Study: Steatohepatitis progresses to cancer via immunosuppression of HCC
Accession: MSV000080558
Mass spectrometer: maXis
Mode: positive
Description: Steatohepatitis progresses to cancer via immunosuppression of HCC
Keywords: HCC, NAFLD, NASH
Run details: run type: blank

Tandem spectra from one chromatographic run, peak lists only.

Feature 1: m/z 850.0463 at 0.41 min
strong (>30%): 807.999 850.049
medium (5-30%): 809.004 675.981 266.929 245.955 807.803 807.836 539.387 674.337

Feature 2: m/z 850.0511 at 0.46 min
strong (>30%): 808.005 809.009
medium (5-30%): 675.973 583.975 175.987 686.954 258.959 299.922 662.914 747.135

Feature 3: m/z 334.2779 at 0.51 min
strong (>30%): 334.279
medium (5-30%): 149.063 149.108 332.258 298.873 123.119 208.953 308.886 188.159 241.061

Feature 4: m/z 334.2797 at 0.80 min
strong (>30%): 332.264 334.279 287.238 97.104 252.018 194.940 219.033 84.051 144.107 196.017

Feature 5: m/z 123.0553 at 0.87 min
strong (>30%): 123.054
medium (5-30%): 81.071

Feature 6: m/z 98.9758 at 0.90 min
strong (>30%): 98.976

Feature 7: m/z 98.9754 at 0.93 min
strong (>30%): 98.974

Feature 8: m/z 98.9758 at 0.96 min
strong (>30%): 98.974
medium (5-30%): 82.066

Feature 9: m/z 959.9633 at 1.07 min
strong (>30%): 959.955 957.988
medium (5-30%): 732.362 827.878 569.903 825.983 693.958 713.853 715.780 826.635

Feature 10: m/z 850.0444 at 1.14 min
strong (>30%): 808.003
medium (5-30%): 850.047 808.999 675.992 366.922 695.984 635.962 510.566
weak (<5%): 451.946 694.030

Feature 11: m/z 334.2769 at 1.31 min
strong (>30%): 334.279
medium (5-30%): 332.267 198.958 135.078 205.156 287.237 201.133 123.077 143.107 149.132

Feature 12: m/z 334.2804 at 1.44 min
strong (>30%): 332.268 240.154 130.942 189.123 236.035 113.084 263.069
medium (5-30%): 135.079 194.936 259.236

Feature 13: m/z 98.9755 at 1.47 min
strong (>30%): 98.976
medium (5-30%): 99.041
weak (<5%): 99.082

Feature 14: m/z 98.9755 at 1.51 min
strong (>30%): 98.976
medium (5-30%): 99.003

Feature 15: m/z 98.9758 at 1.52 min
strong (>30%): 98.974
weak (<5%): 99.047

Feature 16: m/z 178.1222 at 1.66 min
strong (>30%): 178.120
medium (5-30%): 98.971 158.997 119.048 134.976 134.994 167.050 167.013 147.115 151.004

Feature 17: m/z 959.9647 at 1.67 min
strong (>30%): 959.970
medium (5-30%): 662.913 470.082 958.006 204.089 372.377 866.827 905.479 651.402 408.457

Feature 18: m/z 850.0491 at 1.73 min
strong (>30%): 807.995 850.053 809.005
medium (5-30%): 655.966 675.984 640.435 810.011 479.049 359.938 604.405

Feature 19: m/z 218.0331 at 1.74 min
strong (>30%): 195.017 195.965 188.126 205.127 98.972 203.138 193.101 192.947 176.023 134.961

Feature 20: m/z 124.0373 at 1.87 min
strong (>30%): 124.040
medium (5-30%): 96.048 80.050 105.032 87.906 113.961

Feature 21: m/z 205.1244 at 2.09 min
strong (>30%): 205.122
medium (5-30%): 181.990 145.008 177.020 169.084 187.114 201.135 153.002 147.044 181.129

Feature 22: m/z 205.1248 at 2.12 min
strong (>30%): 205.125 169.089
medium (5-30%): 171.103 202.137 140.005 168.976 115.005 77.007 95.049 135.973

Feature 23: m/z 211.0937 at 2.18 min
strong (>30%): 211.095
medium (5-30%): 177.020 187.012 188.114 137.017 193.081 195.150 176.985 143.998 147.119

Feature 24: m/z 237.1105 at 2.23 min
strong (>30%): 237.108 195.014
medium (5-30%): 202.143 194.076 151.036 149.128 168.018 212.993 157.042 176.053

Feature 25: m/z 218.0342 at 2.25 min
strong (>30%): 195.015 183.099 158.987 128.055 194.944
medium (5-30%): 191.178 211.977 200.108 213.024 176.023

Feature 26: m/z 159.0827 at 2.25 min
strong (>30%): 159.083 77.008
medium (5-30%): 95.020 98.973 150.974 153.960 134.990 157.089 117.037
weak (<5%): 131.055

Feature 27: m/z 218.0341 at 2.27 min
strong (>30%): 174.066 194.948 165.101 179.070 181.052 214.119 159.049 183.143 137.055 137.090

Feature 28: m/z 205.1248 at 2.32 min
strong (>30%): 205.123
medium (5-30%): 181.000 187.103 180.976 121.983
weak (<5%): 109.062 163.982 186.033 146.023 155.025

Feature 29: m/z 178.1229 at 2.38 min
strong (>30%): 178.121
medium (5-30%): 98.020 150.015 165.093 158.036 130.997 150.034 119.054 131.089 161.095

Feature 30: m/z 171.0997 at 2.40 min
strong (>30%): 171.100 153.090 167.014
medium (5-30%): 159.061 159.017 107.091 169.099 95.084 148.057 83.090

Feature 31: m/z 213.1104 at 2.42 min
strong (>30%): 213.110
medium (5-30%): 150.966 209.982 191.974 113.060 167.034 115.984 202.087 152.037 130.960

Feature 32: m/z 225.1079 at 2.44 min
strong (>30%): 225.111
medium (5-30%): 159.973 209.125 151.074 158.013 180.984 201.097 93.068 109.106 182.030

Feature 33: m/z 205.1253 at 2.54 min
strong (>30%): 205.123
medium (5-30%): 202.144 187.118 121.958 188.127 100.086 132.960 169.126 193.994 183.026

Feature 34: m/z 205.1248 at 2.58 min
strong (>30%): 205.125
medium (5-30%): 180.978 163.111 151.108 181.995 188.112 179.058
weak (<5%): 187.112 140.007 110.111

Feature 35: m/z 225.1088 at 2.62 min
strong (>30%): 225.110
medium (5-30%): 123.058 207.136 144.084 185.102 189.099 97.066 164.044 146.039 182.074

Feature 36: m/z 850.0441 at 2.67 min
strong (>30%): 807.998 850.053
medium (5-30%): 808.994 675.981 693.987 212.916 523.734 446.803 295.927 271.107

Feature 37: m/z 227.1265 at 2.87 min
strong (>30%): 227.124
medium (5-30%): 209.115 176.022 137.058 199.017 125.989 186.006 158.009 127.073 162.974

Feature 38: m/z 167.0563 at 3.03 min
strong (>30%): 167.053 84.960
medium (5-30%): 125.100 156.063 151.027 144.041 138.041 143.057 165.047 121.005

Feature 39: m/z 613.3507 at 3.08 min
strong (>30%): 613.352
medium (5-30%): 217.129 245.124 136.073 611.193 611.741 347.077 246.131 427.418 601.220

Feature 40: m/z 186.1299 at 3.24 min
strong (>30%): 163.115 186.131 181.124
medium (5-30%): 145.104 127.093 98.976 164.029 167.105 116.984 149.094

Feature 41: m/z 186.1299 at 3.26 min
strong (>30%): 163.115 186.130
medium (5-30%): 181.125 127.096 145.101 164.029 162.033 181.028 164.120 169.126

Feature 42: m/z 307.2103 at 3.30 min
strong (>30%): 307.208 171.012 125.094 305.244
medium (5-30%): 165.163 289.180 305.175 294.789 226.148 245.227

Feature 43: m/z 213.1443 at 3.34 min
strong (>30%): 213.143
medium (5-30%): 195.133 179.098 145.041 195.078 185.018 99.078 147.050 139.036 149.003

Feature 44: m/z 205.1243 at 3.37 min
strong (>30%): 205.125
medium (5-30%): 163.116 187.114
weak (<5%): 173.067 138.057 145.112 171.013 161.065 188.117 128.002

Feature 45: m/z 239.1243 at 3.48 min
strong (>30%): 239.123
medium (5-30%): 134.995 185.136 198.072 167.063 165.009 122.071 135.081 156.041 137.056

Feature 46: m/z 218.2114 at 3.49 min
strong (>30%): 218.209
medium (5-30%): 183.138 194.132 149.019 166.046 153.048
weak (<5%): 129.989 195.013 183.028 193.041

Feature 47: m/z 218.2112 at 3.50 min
strong (>30%): 218.210
medium (5-30%): 181.121 201.123 201.204 164.059 118.029 161.129 146.097 149.011 195.129

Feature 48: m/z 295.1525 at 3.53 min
strong (>30%): 295.150
medium (5-30%): 293.173 137.094 165.084 193.082 240.129 212.105 289.132 118.029 237.132

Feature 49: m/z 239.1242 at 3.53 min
strong (>30%): 239.124
medium (5-30%): 151.072 158.011 133.012 221.151 167.070 209.103 125.021 179.103 165.086

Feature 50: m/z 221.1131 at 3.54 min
strong (>30%): 221.114 200.099 199.087
medium (5-30%): 157.021 125.061 119.046 149.046 163.072 99.115 132.047

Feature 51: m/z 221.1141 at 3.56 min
strong (>30%): 221.113
medium (5-30%): 153.005 200.088 209.104 139.059 149.063 179.055 199.024 109.029 151.070

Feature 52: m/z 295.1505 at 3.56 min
strong (>30%): 295.149
medium (5-30%): 293.137 221.118 279.154 218.085 114.096 179.036 293.201 277.214 221.159

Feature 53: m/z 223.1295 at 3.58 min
strong (>30%): 223.131 200.096
medium (5-30%): 205.124 163.040 151.060 133.006 93.068 209.060 205.149 141.956

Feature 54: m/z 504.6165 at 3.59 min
strong (>30%): 504.617
medium (5-30%): 120.082 503.113 486.795 451.267 502.172 466.203 461.935 84.044 165.112

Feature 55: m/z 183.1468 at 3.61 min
strong (>30%): 156.138
medium (5-30%): 160.072 151.067 159.965 150.073 88.024 157.144 134.050 83.048 141.959

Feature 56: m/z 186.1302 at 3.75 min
strong (>30%): 163.115 181.126 186.130
medium (5-30%): 145.105 167.106 127.091 182.132 75.026 164.029 121.031

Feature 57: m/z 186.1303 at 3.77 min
strong (>30%): 163.115 186.131 181.124
medium (5-30%): 145.104 164.115 128.092 127.093 121.033 83.086 93.036

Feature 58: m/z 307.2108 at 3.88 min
strong (>30%): 307.210 171.013
medium (5-30%): 153.003 239.108 137.010 155.019 223.122 121.011 137.056 273.182

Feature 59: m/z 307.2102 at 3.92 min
strong (>30%): 307.211
medium (5-30%): 171.016 153.002 223.118 155.017 291.194 239.109 137.007 85.065 111.079

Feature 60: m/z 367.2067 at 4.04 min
strong (>30%): 365.191 367.205 279.160
medium (5-30%): 293.172 365.127 286.117 324.163 222.112 347.183 237.100
